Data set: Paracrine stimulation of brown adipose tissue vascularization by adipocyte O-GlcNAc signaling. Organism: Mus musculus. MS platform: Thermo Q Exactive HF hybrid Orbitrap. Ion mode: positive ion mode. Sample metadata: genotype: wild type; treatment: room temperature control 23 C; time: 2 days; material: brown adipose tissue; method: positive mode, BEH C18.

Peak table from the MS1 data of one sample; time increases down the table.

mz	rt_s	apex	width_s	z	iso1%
670.468	629	1.5e6	3	1	44
675.423	629	5.5e5	3	1	47
149.096	629	3.3e5	3	-	-
131.962	630	4.3e6	35	-	-
173.079	630	9.7e5	68	-	-
320.235	630	3.5e5	18	-	-
217.105	631	9.7e5	99	-	-
125.986	631	1.0e6	7	-	-
145.047	633	5.5e5	46	-	-
536.166	634	1.3e6	2	1	38
152.020	634	4.3e5	68	-	-
128.071	634	3.9e5	43	-	-
127.073	634	3.5e5	175	-	-
172.095	634	3.4e6	57	-	-
86.953	634	4.9e5	69	-	-
255.268	634	4.2e5	4	-	-
161.012	635	4.2e6	40	-	-
157.084	636	6.6e5	67	-	-
90.091	637	2.4e6	173	-	-
115.037	637	1.1e6	39	-	-
90.977	637	3.6e5	42	-	-
340.357	637	1.9e6	3	1	22
362.339	637	8.8e5	3	1	18
134.997	638	1.4e6	15	-	-
429.373	638	2.9e6	3	1	32
469.366	638	2.1e6	3	1	29
366.373	639	1.8e6	3	1	23
125.986	639	1.0e6	6	-	-
388.355	639	1.0e6	3	1	25
228.121	640	4.4e5	67	-	-
88.022	642	3.3e5	67	-	-
134.997	643	1.4e6	3	-	-
102.970	643	6.9e5	36	-	-
133.035	644	4.3e6	65	-	-
593.599	644	4.7e5	6	1	38
615.580	644	4.5e5	6	1	49
125.986	645	9.1e5	3	-	-
120.980	647	9.0e5	47	-	-
116.107	647	6.9e5	169	-	-
445.272	647	4.4e5	32	-	-
786.507	647	3.3e5	3	1	55
122.975	647	3.1e5	65	-	-
501.230	647	3.1e5	37	1	31
125.986	649	1.1e6	8	-	-
804.554	649	5.6e5	3	1	50
421.754	649	4.2e5	3	2	46
698.499	651	5.9e5	3	1	49
610.184	652	4.1e5	3	-	-
780.554	653	1.3e6	3	1	44
409.754	653	7.2e5	3	2	53
802.536	653	5.0e5	3	1	54
417.740	653	3.3e5	3	2	46
370.257	653	3.3e5	3	-	-
701.559	653	3.2e5	3	1	41
854.569	655	3.1e5	3	1	55
762.507	656	1.4e6	3	1	51
400.731	656	9.9e5	3	2	55
129.052	656	8.4e5	100	-	-
408.717	656	3.7e5	3	2	43
125.986	657	9.9e5	6	-	-
730.539	659	2.3e6	3	1	46
852.551	659	1.5e6	4	1	57
384.746	659	9.2e5	3	2	46
752.520	659	6.0e5	3	1	37
426.773	659	3.8e5	3	2	52
392.732	659	3.4e5	3	2	48
434.762	660	2.1e6	3	2	54
130.159	660	7.8e5	173	-	-
442.748	660	7.6e5	3	2	57
442.250	660	3.8e5	3	-	-
388.731	660	3.1e5	4	2	59
738.508	661	4.5e5	4	1	40
788.523	662	2.4e6	3	1	52
413.738	662	1.3e6	4	2	49
810.505	662	4.5e5	4	1	62
421.724	662	3.8e5	4	2	63
125.986	663	9.5e5	3	-	-
405.242	663	2.9e5	4	-	-
756.553	663	4.3e6	4	1	44
397.754	663	1.3e6	4	2	50
778.536	663	1.0e6	4	1	46
405.741	663	5.0e5	4	2	52
806.570	666	4.1e6	4	1	48
780.554	666	1.7e6	4	1	46
422.762	666	1.5e6	4	2	49
828.552	666	1.0e6	4	1	57
714.507	666	1.0e6	4	1	44
376.731	666	6.4e5	4	2	40
409.754	666	5.2e5	4	2	60
430.748	666	4.6e5	4	2	60
802.536	666	4.5e5	4	1	56
430.250	666	3.2e5	4	-	-
134.118	666	4.7e6	2	-	-
161.012	667	4.4e6	27	-	-
134.997	667	1.4e6	16	-	-
764.522	667	9.3e5	3	1	46
401.738	668	6.9e5	3	2	55
738.508	668	3.0e5	3	-	-
804.552	670	3.1e6	5	1	49
418.748	670	1.6e6	4	2	54
402.773	670	1.1e6	3	2	58
418.250	670	8.9e5	5	-	-
801.543	670	4.6e5	3	2	115
740.523	673	1.3e6	4	1	53
389.738	673	7.9e5	4	2	46
128.071	673	3.4e5	8	-	-
762.504	673	3.4e5	3	1	40
161.012	674	4.1e6	7	-	-
125.986	674	9.3e5	32	-	-
744.554	674	6.6e5	3	1	53
431.389	674	3.1e5	3	-	-
134.118	675	4.8e6	6	-	-
131.962	675	4.5e6	48	-	-
101.009	675	4.5e6	91	-	-
304.261	675	1.4e6	5	-	-
134.997	675	1.4e6	6	-	-
772.527	675	6.0e5	3	1	42
360.324	675	5.7e5	4	1	24
352.246	675	4.3e5	5	-	-
405.741	675	3.5e5	3	2	59
619.527	675	3.2e5	3	1	41
643.286	676	3.2e5	7	1	32
422.762	677	2.4e6	3	2	63
828.552	677	1.7e6	4	1	53
430.748	677	7.7e5	4	2	46
430.250	677	4.4e5	3	-	-
703.575	678	3.2e6	4	1	43
371.265	678	1.4e6	4	2	41
706.538	678	1.1e6	4	1	31
725.557	678	4.9e5	4	1	49
379.250	678	4.2e5	3	2	35
414.773	678	4.0e5	4	2	66
372.746	678	3.1e5	3	-	-
809.589	680	3.8e5	4	1	31
786.504	680	7.5e5	4	1	50
401.738	681	2.2e6	3	2	48
409.724	681	5.1e5	4	2	59
722.512	681	3.9e5	3	1	53
409.226	681	3.9e5	3	-	-
161.012	681	4.0e6	10	-	-
663.454	681	2.9e6	3	1	41
832.586	681	1.8e6	3	1	50
685.435	681	1.3e6	3	1	42
393.750	681	3.6e5	3	2	50
134.118	682	4.4e6	7	-	-
732.554	682	4.2e6	3	1	42
385.754	682	6.7e5	3	2	47
754.536	682	5.0e5	3	1	40
414.746	684	1.9e6	5	2	51
812.520	684	6.7e5	4	1	49
422.732	684	5.8e5	4	2	47
422.234	684	4.3e5	4	-	-
406.758	684	3.0e5	3	2	61
410.762	685	1.5e6	4	2	49
418.748	685	5.7e5	3	2	54
86.951	685	3.2e5	3	-	-
402.773	685	3.2e5	3	2	60
804.552	685	1.1e6	4	1	47
740.523	687	1.8e6	4	1	46
389.738	687	8.5e5	4	2	49
762.504	687	3.6e5	2	1	48
141.959	688	4.7e6	6	-	-
808.585	688	1.9e6	4	1	49
830.568	688	3.8e5	3	1	43
423.770	688	3.5e5	4	2	78
780.551	689	3.2e6	5	-	-
84.284	689	8.5e5	5	-	-
782.557	689	3.7e5	4	-	-
390.773	690	1.4e6	4	2	62
777.543	690	6.7e5	4	2	92
84.396	690	4.1e5	5	-	-
406.748	691	2.1e6	4	2	46
369.352	691	1.5e6	5	1	28
406.250	691	1.3e6	5	-	-
769.560	691	4.2e5	4	2	107
785.530	691	3.0e5	4	2	100
781.555	691	1.5e6	5	-	-
766.538	692	1.2e6	4	1	47
790.575	692	5.4e5	3	1	57
402.746	692	4.4e5	5	2	37
161.012	692	3.1e6	3	-	-
716.523	694	1.3e6	3	1	46
377.738	694	4.8e5	3	2	45
411.770	694	3.3e6	4	2	58
806.567	694	1.8e6	5	1	47
419.756	694	9.5e5	4	2	46
403.781	694	7.7e5	3	2	57
419.258	694	5.3e5	4	-	-
748.527	695	3.0e6	4	1	44
393.741	695	1.0e6	4	2	46
770.509	695	4.3e5	4	1	54
401.727	695	3.0e5	4	2	62
134.997	696	1.3e6	4	-	-
742.539	697	3.4e6	3	1	44
141.959	698	4.5e6	5	-	-
161.012	698	3.7e6	5	-	-
390.746	698	1.4e6	4	2	44
808.586	698	1.1e6	3	1	50
764.520	698	6.1e5	3	1	39
398.732	698	4.1e5	3	2	48
134.997	699	1.4e6	5	-	-
774.543	699	9.2e5	4	1	49
766.574	699	1.2e6	4	1	56
406.749	699	5.0e5	5	-	-
792.590	699	4.5e5	3	1	46
587.465	701	6.8e5	4	1	36
582.510	701	3.6e5	3	1	40
810.601	701	6.6e5	7	1	41
766.539	701	3.8e5	5	1	45
724.528	703	2.3e6	3	1	46
283.282	703	6.7e5	34	-	-
746.510	703	5.4e5	3	1	40
389.727	703	3.6e5	3	2	53
134.997	703	1.4e6	2	-	-
381.741	703	1.4e6	3	2	43
141.089	703	4.6e5	174	-	-
128.071	704	3.5e5	21	-	-
131.962	705	5.0e6	24	-	-
613.480	705	1.6e6	4	1	36
125.986	705	9.2e5	39	-	-
608.526	705	7.4e5	3	1	43
360.324	705	4.7e5	17	1	25
161.012	706	4.4e6	6	-	-
338.342	706	1.0e6	23	-	-
742.575	706	1.4e6	3	1	48
390.764	706	5.1e5	4	2	34
764.556	706	4.4e5	3	1	47
394.749	707	6.3e5	4	2	45
161.012	708	4.7e6	5	-	-
134.997	708	1.3e6	5	-	-
750.543	708	8.3e5	5	1	50
537.396	708	3.8e5	3	1	29
128.071	708	3.3e5	6	-	-
101.009	709	4.7e6	41	-	-
301.141	709	8.7e5	34	-	-
768.590	709	4.5e5	5	1	39
141.959	709	4.5e6	4	-	-
772.585	709	1.4e6	4	1	48
794.567	709	4.4e5	3	1	50
405.770	710	5.9e5	5	2	50
90.977	710	2.9e5	21	-	-
369.741	710	4.7e5	4	2	52
537.536	711	3.5e6	4	1	36
559.518	711	2.3e6	4	1	38
639.496	711	1.8e6	8	1	38
304.261	711	1.2e6	18	-	-
700.528	711	8.1e5	4	1	41
280.263	711	5.3e5	26	-	-
256.040	711	3.5e5	25	-	-
352.246	711	3.4e5	18	-	-
128.071	713	3.4e5	8	-	-
161.012	713	4.4e6	10	-	-
834.601	713	4.4e6	4	1	53
141.959	713	4.2e6	3	-	-
436.778	713	1.5e6	3	2	52
856.583	713	1.5e6	3	1	52
444.764	713	4.1e5	3	2	45
810.601	713	3.7e5	4	1	34
134.997	714	1.5e6	12	-	-
744.591	714	8.0e5	4	1	39
76.048	714	5.5e5	216	-	-
328.234	714	3.7e5	4	2	41
634.541	715	1.2e6	4	1	50
386.762	715	9.6e5	4	2	45
756.551	715	7.7e5	4	1	39
617.514	715	4.3e5	4	1	44
734.570	716	4.7e6	4	1	41
731.607	716	5.6e5	4	1	48
792.554	717	4.8e6	4	1	46
141.959	717	4.2e6	5	-	-
150.113	717	3.8e6	10	-	-
814.536	717	6.5e5	4	1	52
423.242	717	3.7e5	4	-	-
407.765	717	3.4e5	4	2	61
415.754	717	1.8e6	5	2	54
423.740	717	5.0e5	4	2	52
133.035	718	4.5e6	82	-	-
782.567	719	1.7e6	5	1	48
84.508	719	3.9e5	5	-	-
399.770	720	3.2e6	5	2	49
407.756	720	7.4e5	5	2	46
391.781	720	6.3e5	4	2	55
407.257	720	5.5e5	5	-	-
141.959	722	4.2e6	6	-	-
832.583	723	1.1e6	5	1	50
424.778	723	1.7e6	5	2	49
432.764	723	4.5e5	5	2	58
432.266	723	3.4e5	3	-	-
161.012	724	4.0e6	3	-	-
141.031	724	6.3e5	171	-	-
131.962	724	4.8e6	13	-	-
74.097	725	3.4e5	176	-	-
128.071	726	3.3e5	8	-	-
150.113	727	4.6e6	9	-	-
161.012	727	4.5e6	3	-	-
141.959	727	4.3e6	2	-	-
207.159	727	4.3e6	61	-	-
768.554	727	3.6e6	3	1	47
403.754	727	2.1e6	3	2	44
790.536	727	7.4e5	3	1	44
411.740	727	4.8e5	4	2	44
411.242	727	3.3e5	4	-	-
836.616	727	3.5e5	5	1	64
808.583	731	3.0e6	6	1	46
420.764	731	1.4e6	6	2	52
404.789	731	1.2e6	5	2	55
805.575	731	6.5e5	5	2	95
87.399	731	4.0e5	3	-	-
797.592	731	4.0e5	5	2	111
87.510	731	3.9e5	5	-	-
87.399	731	7.9e5	5	-	-
420.265	732	9.5e5	6	-	-
132.958	733	4.9e6	6	-	-
131.962	733	4.6e6	4	-	-
134.997	733	1.6e6	2	-	-
161.012	734	4.0e6	2	-	-
812.617	734	4.4e5	5	1	53
391.754	735	9.3e5	5	2	58
744.554	736	1.6e6	5	1	42
125.986	736	9.8e5	3	-	-
766.535	736	3.5e5	5	1	38
399.740	736	3.1e5	5	2	39
141.959	737	4.1e6	7	-	-
134.997	737	1.4e6	5	-	-
407.757	737	6.1e5	4	2	52
776.559	738	8.0e5	5	1	49
171.099	741	3.4e5	32	-	-
301.141	741	1.0e6	35	-	-
169.120	741	8.2e5	25	-	-
283.282	741	7.0e5	23	-	-
172.095	742	2.9e6	21	1	7
304.261	742	1.5e6	29	1	18
185.115	742	1.4e6	38	-	-
115.037	742	9.7e5	25	-	-
347.125	742	9.6e5	33	-	-
360.324	742	7.2e5	28	-	-
352.246	742	5.6e5	21	1	20
296.219	742	4.3e5	30	-	-
99.042	742	3.6e5	36	-	-
339.345	742	3.1e5	22	-	-
408.309	742	3.0e5	21	-	-
141.959	742	4.1e6	4	-	-
134.997	742	1.4e6	4	-	-
157.084	742	5.5e5	28	-	-
145.047	745	7.1e5	23	-	-
199.131	745	3.0e5	24	-	-
615.496	745	4.6e6	5	1	42
610.540	745	2.7e6	5	1	45
812.617	745	2.2e6	4	1	46
316.234	745	8.2e5	4	2	32
425.785	745	6.6e5	5	2	49
834.599	745	6.0e5	4	1	42
337.274	745	4.2e5	5	-	-
601.520	745	3.0e5	5	-	-
313.274	746	6.7e5	5	1	23
631.470	746	4.4e5	5	1	50
570.283	747	3.9e5	16	1	28
141.959	748	4.1e6	8	-	-
102.091	748	5.1e5	169	-	-
752.558	749	6.0e5	5	1	47
395.757	749	4.8e5	3	2	47
100.112	750	2.5e6	70	-	-
133.035	750	4.2e6	2	-	-
228.196	750	1.1e6	24	1	17
242.212	750	5.1e5	22	1	21
746.606	750	3.6e5	6	1	51
636.556	752	3.8e6	5	1	43
329.242	752	9.8e5	6	2	39
619.530	752	5.7e5	5	1	42
339.289	752	3.3e5	6	-	-
657.486	752	5.3e5	7	1	46
149.012	754	3.9e6	8	-	-
177.007	754	3.7e6	20	-	-
161.030	754	6.1e5	25	-	-
151.045	754	4.7e5	21	-	-
121.017	754	4.5e5	59	-	-
125.986	755	2.3e6	5	-	-
145.035	755	1.1e6	27	1	16
120.020	755	4.1e5	14	-	-
800.616	756	4.1e5	3	1	45
102.009	756	1.5e6	8	-	-
76.076	756	7.8e5	33	-	-
191.983	756	6.9e5	11	-	-
174.991	756	5.0e5	3	-	-
142.035	756	4.4e5	8	-	-
408.764	756	3.5e5	4	-	-
119.019	757	3.4e6	20	-	-
419.786	757	2.2e6	3	2	52
172.988	757	1.9e6	6	-	-
129.981	757	8.0e5	6	-	-
131.002	757	6.9e5	9	-	-
198.940	757	4.5e5	4	-	-
304.618	757	4.4e5	8	-	-
250.178	757	4.1e5	8	-	-
219.054	757	4.0e5	11	-	-
292.618	757	3.8e5	8	-	-
230.966	757	3.6e5	6	-	-
291.111	757	4.7e6	8	-	-
189.044	757	3.5e6	6	-	-
158.013	757	2.3e6	7	-	-
